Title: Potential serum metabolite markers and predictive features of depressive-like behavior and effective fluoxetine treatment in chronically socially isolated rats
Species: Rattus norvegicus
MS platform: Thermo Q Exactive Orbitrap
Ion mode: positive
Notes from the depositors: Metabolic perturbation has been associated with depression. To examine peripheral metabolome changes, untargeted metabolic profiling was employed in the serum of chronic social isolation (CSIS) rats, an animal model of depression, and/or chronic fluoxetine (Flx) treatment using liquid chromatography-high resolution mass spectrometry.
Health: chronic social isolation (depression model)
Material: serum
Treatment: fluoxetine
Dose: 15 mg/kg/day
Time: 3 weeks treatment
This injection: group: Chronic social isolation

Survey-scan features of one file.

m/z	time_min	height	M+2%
83.0564	0.29	1.3e5	-
67.0417	0.29	1.2e5	-
83.0516	0.29	5.5e4	-
83.0734	0.29	2.0e4	-
130.1588	0.35	2.0e5	-
60.0809	0.35	2.6e4	-
81.0471	0.40	3.9e4	-
122.0841	0.40	2.7e4	-
108.0679	0.47	3.2e5	-
83.0805	0.47	4.6e4	-
100.0789	0.47	2.0e4	-
83.0684	0.58	5.0e4	-
106.0524	0.71	2.9e4	-
100.0721	0.71	2.1e4	-
124.0886	0.71	1.9e4	-
183.1012	0.77	4.3e5	-
83.0689	0.77	6.0e4	-
83.0517	0.82	7.3e4	-
367.3351	0.88	1.5e6	-
664.4553	0.88	1.4e6	-
846.7501	0.88	2.3e5	-
315.1945	0.93	1.2e6	-
301.2152	0.93	1.0e6	-
650.6420	0.93	9.9e5	-
118.0648	0.93	9.4e5	-
317.2100	0.93	8.7e5	-
319.2257	0.93	6.4e5	-
335.2205	0.93	3.8e5	-
295.2258	0.93	3.4e5	-
277.2154	0.93	3.1e5	-
119.0853	0.93	2.9e5	-
131.0853	0.93	2.7e5	-
147.1165	0.93	2.7e5	-
135.1165	0.93	2.5e5	-
117.0696	0.93	2.5e5	-
175.1477	0.93	2.4e5	-
149.1321	0.93	2.3e5	-
123.1165	0.93	2.1e5	-
105.0697	0.93	1.9e5	-
165.0907	0.93	1.6e5	-
161.1321	0.93	1.6e5	-
115.0540	0.93	1.5e5	-
132.0805	0.93	1.4e5	-
107.0853	0.93	1.4e5	-
171.1376	0.93	1.3e5	-
184.1327	0.93	1.1e5	-
512.4140	0.99	1.3e6	-
207.0566	0.99	1.2e6	-
222.0673	0.99	1.1e6	-
73.0647	0.99	1.1e6	-
169.0855	0.99	9.5e5	-
242.0749	0.99	9.2e5	-
166.0414	0.99	7.1e5	-
125.0149	0.99	6.1e5	-
211.1324	0.99	5.1e5	-
171.1487	0.99	5.0e5	-
214.1795	0.99	4.6e5	-
282.1691	0.99	4.2e5	-
168.1015	0.99	3.9e5	-
123.0801	0.99	3.7e5	-
299.1995	0.99	3.5e5	-
209.0536	0.99	3.4e5	-
179.0622	0.99	3.0e5	-
333.2050	0.99	2.8e5	-
194.1171	0.99	2.7e5	-
200.1640	0.99	2.6e5	-
235.1685	0.99	2.5e5	-
133.1009	0.99	2.4e5	-
251.1844	0.99	2.4e5	-
177.0905	0.99	2.4e5	-
121.1009	0.99	2.3e5	-
253.1425	0.99	2.2e5	-
83.0493	0.99	2.1e5	-
283.1894	0.99	2.0e5	-
391.2830	0.99	2.0e5	-
236.1637	0.99	1.9e5	-
109.1009	0.99	1.9e5	-
339.2517	0.99	1.8e5	-
352.2470	0.99	1.8e5	-
239.1634	0.99	1.7e5	-
193.1219	0.99	1.7e5	-
351.2153	0.99	1.7e5	-
145.1008	0.99	1.6e5	-
219.1373	0.99	1.4e5	-
209.1166	0.99	1.3e5	-
137.0958	0.99	1.3e5	-
128.0617	0.99	1.2e5	-
135.0801	0.99	1.2e5	-
253.1791	0.99	1.2e5	-
225.1478	0.99	1.2e5	-
151.1114	0.99	1.1e5	-
167.1062	0.99	1.0e5	-
115.0751	0.99	9.7e4	-
152.0702	0.99	9.7e4	-
614.4818	0.99	6.7e4	-
60.0445	1.04	1.6e6	-
283.1739	1.04	1.6e6	-
74.0599	1.04	1.4e6	-
104.1067	1.04	1.3e6	-
84.0572	1.04	9.5e5	-
132.1016	1.04	8.6e5	-
874.7816	1.04	6.6e5	-
226.1431	1.04	5.4e5	-
373.2724	1.04	5.0e5	-
158.1171	1.04	5.0e5	-
306.2053	1.04	4.5e5	-
342.3354	1.04	4.1e5	-
139.1114	1.04	4.1e5	-
125.0958	1.04	3.7e5	-
130.1587	1.04	3.4e5	-
212.1275	1.04	3.4e5	-
170.1171	1.04	3.2e5	-
102.0660	1.04	2.6e5	-
64.0158	1.04	2.5e5	-
144.1016	1.04	2.3e5	-
269.1373	1.04	2.3e5	-
128.0702	1.04	2.2e5	-
128.1066	1.04	2.1e5	-
848.7664	1.04	2.1e5	-
67.0417	1.04	2.0e5	-
180.1014	1.04	1.7e5	-
198.1119	1.04	1.6e5	-
141.0906	1.04	1.6e5	-
182.1170	1.04	1.5e5	-
166.0858	1.04	1.4e5	-
368.4237	1.04	1.4e5	-
219.1737	1.04	1.4e5	-
599.5020	1.04	1.3e5	-
124.0390	1.04	1.2e5	-
256.2991	1.04	1.2e5	-
250.1794	1.04	1.1e5	-
155.0698	1.04	1.1e5	-
224.1638	1.04	1.1e5	-
101.0707	1.04	1.0e5	-
136.0753	1.04	8.3e4	-
208.1327	1.10	5.3e5	-
627.5329	1.10	4.1e5	-
224.0643	1.10	3.3e5	-
206.1171	1.10	2.1e5	-
222.1483	1.10	1.5e5	-
178.1221	1.10	1.0e5	-
850.7800	1.10	9.6e4	-
296.1342	1.10	8.4e4	-
223.1686	1.16	1.6e6	-
386.1353	1.16	8.0e5	31
223.0515	1.16	5.0e5	-
205.0409	1.16	4.7e5	-
169.1331	1.16	4.4e5	-
192.1378	1.16	2.8e5	-
153.0654	1.16	2.2e5	-
225.0485	1.16	1.6e5	-
137.0706	1.16	1.3e5	-
108.0805	1.16	9.7e4	-
139.0499	1.16	6.7e4	-
150.0910	1.21	2.2e5	-
130.0610	1.21	7.1e4	-
131.0894	1.21	2.2e4	-
224.0371	1.27	7.6e5	-
236.0831	1.27	2.8e5	-
244.1902	1.27	2.6e5	-
111.0551	1.27	1.9e5	-
151.0863	1.27	1.5e5	-
205.0968	1.27	1.0e5	-
158.0961	1.27	1.0e5	-
85.0395	1.27	3.4e4	-
155.0699	1.33	3.1e5	-
335.2205	1.33	1.3e5	-
228.1589	1.33	1.1e5	-
181.0855	1.33	5.7e4	-
166.0859	1.38	1.4e6	-
196.0964	1.38	1.0e6	-
251.0841	1.38	4.9e5	-
160.0787	1.38	4.7e5	-
154.0495	1.38	4.5e5	-
120.0805	1.38	4.1e5	-
172.0964	1.38	4.0e5	-
200.1277	1.38	3.6e5	-
174.1121	1.38	3.3e5	-
208.0964	1.38	3.2e5	-
222.1120	1.38	2.9e5	-
227.1384	1.38	2.7e5	-
214.1432	1.38	2.3e5	-
267.1699	1.38	2.1e5	-
155.1175	1.38	2.0e5	-
154.0858	1.38	1.9e5	-
254.1378	1.38	1.9e5	-
165.0907	1.38	1.9e5	-
242.1380	1.38	1.7e5	-
228.1226	1.38	1.5e5	-
244.1536	1.38	1.5e5	-
209.1166	1.38	1.4e5	-
190.0858	1.38	1.4e5	-
237.1227	1.38	1.4e5	-
230.1380	1.38	1.2e5	-
214.1069	1.38	1.2e5	-
202.1434	1.38	1.2e5	-
151.1114	1.38	1.1e5	-
241.1537	1.38	8.9e4	-
227.1272	1.38	8.2e4	-
188.1278	1.38	7.5e4	-
296.1847	1.38	7.0e4	-
221.1209	1.38	6.0e4	-
281.1737	1.38	5.8e4	-
353.2313	1.38	5.3e4	-
235.1320	1.38	5.0e4	-
238.0623	1.38	4.6e4	-
195.1224	1.43	1.2e6	-
140.1067	1.43	5.7e5	-
151.0962	1.43	4.4e5	-
134.0961	1.43	3.9e5	-
212.1488	1.43	3.0e5	-
184.0965	1.43	2.4e5	-
563.2638	1.43	2.2e5	-
187.0785	1.43	1.6e5	-
162.0910	1.43	1.6e5	-
144.9818	1.49	1.4e6	-
297.1436	1.49	8.3e5	-
226.1431	1.49	4.5e5	-
158.1172	1.49	1.5e5	-
204.1226	1.49	1.4e5	-
158.0808	1.54	1.6e6	-
281.0580	1.54	1.5e6	-
60.0445	1.54	1.3e6	-
212.1275	1.54	6.3e5	-
89.0707	1.54	6.1e5	-
160.0964	1.54	5.8e5	-
152.0702	1.54	5.2e5	-
146.0808	1.54	4.8e5	-
344.2266	1.54	4.6e5	-
186.1120	1.54	4.5e5	-
188.0701	1.54	4.3e5	-
164.0702	1.54	4.0e5	-
585.2688	1.54	3.3e5	-
140.0702	1.54	3.2e5	-
130.0495	1.54	3.1e5	-
202.0856	1.54	3.0e5	-
206.0806	1.54	3.0e5	-
209.0915	1.54	2.9e5	-
125.0958	1.54	2.6e5	-
119.0602	1.54	2.6e5	-
188.0913	1.54	2.3e5	-
144.1016	1.54	2.3e5	-
155.0810	1.54	2.2e5	-
211.1072	1.54	2.2e5	-
101.0707	1.54	2.1e5	-
176.0371	1.54	2.1e5	-
261.1224	1.54	2.1e5	-
198.1120	1.54	2.0e5	-
76.0392	1.54	1.9e5	-
136.0753	1.54	1.8e5	-
142.0860	1.54	1.7e5	-
182.0808	1.54	1.5e5	-
244.1174	1.54	1.5e5	-
144.0804	1.54	1.5e5	-
216.1224	1.54	1.5e5	-
181.0966	1.54	1.5e5	-
125.0707	1.54	1.5e5	-
183.1124	1.54	1.5e5	-
83.0558	1.54	1.3e5	-
226.1068	1.54	1.2e5	-
190.1070	1.54	1.0e5	-
255.1120	1.54	9.3e4	-
272.1483	1.54	8.4e4	-
135.1165	1.54	8.0e4	-
80.0494	1.54	7.9e4	-
83.0489	1.54	5.5e4	-
150.0546	1.54	4.7e4	-
111.0551	1.59	1.3e6	-
247.1070	1.59	7.4e5	-
169.0968	1.59	3.3e5	-
208.1327	1.59	3.3e5	-
141.0656	1.59	2.7e5	-
112.0755	1.59	2.5e5	-
148.0754	1.59	2.4e5	-
170.0808	1.59	1.9e5	-
201.1018	1.59	1.7e5	-
159.0913	1.59	1.3e5	-
251.1382	1.59	1.2e5	-
144.0652	1.59	1.2e5	-
122.0838	1.59	1.1e5	-
301.1173	1.59	5.6e4	-
219.1123	1.65	1.4e6	-
160.0753	1.65	8.2e5	-
128.1067	1.65	4.7e5	-
174.1121	1.65	4.6e5	-
104.0703	1.65	3.3e5	-
376.1413	1.65	3.3e5	-
189.0940	1.65	3.2e5	-
128.0703	1.65	2.3e5	-
213.1228	1.65	2.1e5	-
225.1227	1.65	2.0e5	-
79.0211	1.65	1.9e5	-
110.0598	1.65	1.8e5	-
232.1173	1.65	1.6e5	-
223.1688	1.65	1.2e5	-
265.1098	1.65	6.7e4	-
290.1589	1.65	3.2e4	-
304.1744	1.65	2.9e4	-
124.0998	1.65	2.4e4	-
242.0748	1.70	7.0e5	-
61.0398	1.70	6.6e5	-
285.0745	1.70	5.0e5	-
177.1017	1.70	4.9e5	-
83.0574	1.70	4.1e5	-
195.1123	1.70	2.2e5	-
151.0862	1.70	1.8e5	-
135.0913	1.70	1.1e5	-
123.0477	1.70	8.4e4	-
294.2267	1.70	2.2e4	-
202.1067	1.75	9.1e5	-
184.0962	1.75	5.8e5	-
246.1326	1.75	5.1e5	-
432.2789	1.75	5.0e5	-
96.0441	1.75	3.0e5	-
299.1379	1.75	2.0e5	-
171.1124	1.75	1.8e5	-
187.1436	1.75	1.6e5	-
323.0572	1.75	1.4e5	-
141.1018	1.75	1.1e5	-
167.0810	1.75	9.4e4	-
384.3460	1.75	5.2e4	-
93.0445	1.75	3.8e4	-
371.3695	1.75	3.5e4	-
137.0422	1.81	6.7e5	-
146.9800	1.81	6.6e5	-
178.0629	1.81	4.7e5	-
178.0889	1.81	3.9e5	-
114.0910	1.81	3.7e5	-
135.0549	1.81	3.3e5	-
133.0757	1.81	2.5e5	-
278.2103	1.81	1.9e5	-
168.0650	1.81	1.2e5	-
88.1117	1.81	7.1e4	-
103.9549	1.81	4.7e4	-
83.0435	1.81	3.4e4	-
245.1486	1.86	1.1e6	-
153.0698	1.86	7.3e5	-
468.2242	1.86	6.0e5	-
255.0641	1.86	5.7e5	-
476.3047	1.86	3.5e5	-
175.0473	1.86	2.8e5	-
121.0756	1.86	1.0e5	-
243.1007	1.92	7.9e5	-
60.0445	1.92	6.8e5	-
340.0836	1.92	3.3e5	-
102.0546	1.92	2.4e5	-
209.0623	1.92	2.1e5	-
199.1071	1.92	1.9e5	-
123.0436	1.92	1.4e5	-
165.0767	1.92	1.2e5	-
83.0684	1.92	1.1e5	-
357.1100	1.92	1.0e5	-
224.0481	1.92	8.7e4	-
83.0518	1.92	8.2e4	-
132.0553	1.92	7.5e4	-
127.0498	1.97	7.6e5	-
173.1279	1.97	3.9e5	-
145.9851	1.97	7.7e4	-
245.0910	2.03	7.1e5	-
125.1070	2.03	5.9e5	-
156.1015	2.03	3.5e5	-
224.0636	2.03	3.3e5	-
207.0648	2.03	2.9e5	-
143.1176	2.03	2.8e5	-
166.0489	2.03	2.3e5	-
130.0774	2.03	1.6e5	-
224.1208	2.03	1.4e5	-
176.0371	2.03	1.1e5	-
155.0809	2.03	1.1e5	-
168.0101	2.03	6.2e4	-
127.0533	2.03	6.0e4	-
226.1178	2.03	5.6e4	-
67.0535	2.03	4.9e4	-
131.0810	2.03	4.3e4	-
224.0716	2.08	1.5e6	-
128.0617	2.08	7.5e5	-
164.0735	2.08	5.9e5	-
649.4742	2.08	4.4e5	-
154.0772	2.08	3.5e5	-
224.1012	2.08	2.8e5	-
177.0461	2.08	2.4e5	-
224.1045	2.08	2.2e5	-
250.0526	2.08	1.8e5	-
143.0068	2.08	1.8e5	-
520.3303	2.08	1.7e5	-
178.0414	2.08	1.5e5	-
648.3141	2.08	1.4e5	-
142.0229	2.08	1.3e5	-
125.0094	2.08	1.1e5	-
182.0362	2.08	1.1e5	-
144.0565	2.08	1.1e5	-
142.0648	2.08	9.1e4	-
223.0750	2.08	7.8e4	-
154.0228	2.08	6.9e4	-
82.0525	2.08	5.1e4	-
163.0256	2.08	4.3e4	-
189.0801	2.08	4.2e4	-
109.0713	2.08	3.6e4	-
165.0461	2.13	9.9e5	-
84.0572	2.13	7.8e5	-
